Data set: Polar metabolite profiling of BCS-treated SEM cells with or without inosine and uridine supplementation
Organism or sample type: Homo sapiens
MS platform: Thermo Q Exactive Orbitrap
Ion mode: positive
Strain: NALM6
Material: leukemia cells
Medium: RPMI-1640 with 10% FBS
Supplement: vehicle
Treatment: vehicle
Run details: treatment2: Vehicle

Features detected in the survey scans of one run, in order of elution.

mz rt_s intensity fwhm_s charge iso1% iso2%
108.044 365 7.6e4 27 - - -
124.024 366 2.2e5 24 - - -
261.130 366 1.6e5 40 - - -
331.209 366 1.2e5 28 - - -
796.540 366 8.2e4 22 - - -
130.061 366 6.1e4 6 - - -
410.073 367 4.7e5 5 - - -
116.105 367 3.9e5 18 - - -
181.028 367 1.7e5 21 - - -
302.243 367 1.5e5 38 - - -
421.960 367 1.4e5 58 - - -
326.253 367 1.1e5 9 - - -
90.091 369 6.3e5 12 - - -
459.974 369 3.2e5 39 - - -
143.154 369 3.0e5 10 - - -
206.077 369 2.2e5 22 - - -
101.107 369 2.1e5 12 - - -
322.295 369 1.2e5 93 - - -
333.300 369 8.4e4 7 - - -
90.659 369 8.3e4 33 - - -
90.547 370 2.6e5 46 - - -
116.079 370 2.6e5 25 - - -
262.128 370 2.2e5 17 - - -
501.002 370 1.9e5 20 - - -
114.128 370 1.2e5 14 - - -
461.972 370 1.0e5 23 - - -
199.001 370 8.9e4 16 - - -
133.079 370 8.7e4 6 - - -
169.134 370 7.2e4 8 - - -
167.048 371 1.8e5 27 - - -
438.220 371 8.7e4 10 - - -
138.091 371 7.9e4 10 - - -
161.165 371 7.8e4 13 - - -
367.005 372 3.0e5 9 - - -
129.139 372 2.6e5 12 - - -
273.072 372 1.6e5 17 - - -
261.144 373 4.9e5 14 - - -
257.077 373 4.7e5 15 - - -
182.048 373 3.6e5 14 - - -
786.163 373 3.4e5 14 - - -
188.055 373 2.1e5 13 - - -
168.150 373 1.6e5 14 - - -
166.052 373 1.5e5 21 - - -
311.037 373 1.4e5 8 - - -
187.108 374 6.5e5 15 - - -
244.094 374 5.3e5 15 - - -
116.103 374 4.8e5 18 - - -
278.123 374 2.5e5 14 - - -
852.887 374 2.2e5 23 - - -
338.091 374 2.2e5 12 - - -
135.092 374 1.8e5 9 - - -
227.064 374 1.7e5 7 - - -
158.096 374 1.6e5 75 - - -
119.086 374 1.6e5 30 - - -
146.165 374 1.4e5 39 - - -
401.070 374 1.4e5 9 - - -
354.984 374 1.1e5 8 - - -
348.128 374 1.1e5 8 - - -
542.960 374 1.1e5 5 - - -
368.263 374 1.0e5 5 - - -
449.337 374 7.5e4 12 - - -
157.061 375 5.0e5 15 - - -
303.082 375 2.9e5 12 - - -
258.108 375 1.7e5 14 - - -
187.071 375 1.7e5 24 - - -
413.022 375 1.3e5 92 - - -
404.118 375 1.2e5 10 - - -
305.086 375 1.2e5 9 - - -
390.120 377 7.4e5 17 - - -
447.054 377 3.4e5 15 - - -
681.029 377 2.8e5 14 - - -
344.134 377 2.7e5 14 - - -
710.997 377 2.1e5 9 - - -
155.010 377 1.9e5 12 - - -
462.091 377 1.6e5 18 - - -
324.092 377 1.3e5 18 - - -
304.150 377 1.3e5 13 - - -
397.073 377 1.1e5 10 - - -
273.038 377 9.8e4 9 - - -
274.274 377 9.2e4 36 - - -
301.053 378 5.5e5 32 - - -
217.118 378 4.7e5 15 - - -
205.082 378 3.6e5 15 - - -
327.032 378 2.2e5 13 - - -
272.076 378 2.0e5 10 - - -
199.071 378 1.5e5 13 - - -
423.093 378 1.5e5 13 - - -
259.044 378 1.4e5 12 - - -
435.208 378 1.3e5 14 - - -
403.085 378 1.0e5 8 - - -
219.057 378 9.0e4 10 - - -
485.070 379 3.3e5 15 - - -
142.123 379 1.6e5 87 - - -
167.082 379 1.4e5 18 - - -
117.077 379 1.3e5 12 - - -
114.055 379 1.1e5 22 - - -
199.144 379 1.0e5 48 - - -
273.108 379 1.0e5 10 - - -
249.060 379 9.7e4 10 - - -
319.063 380 9.9e5 22 - - -
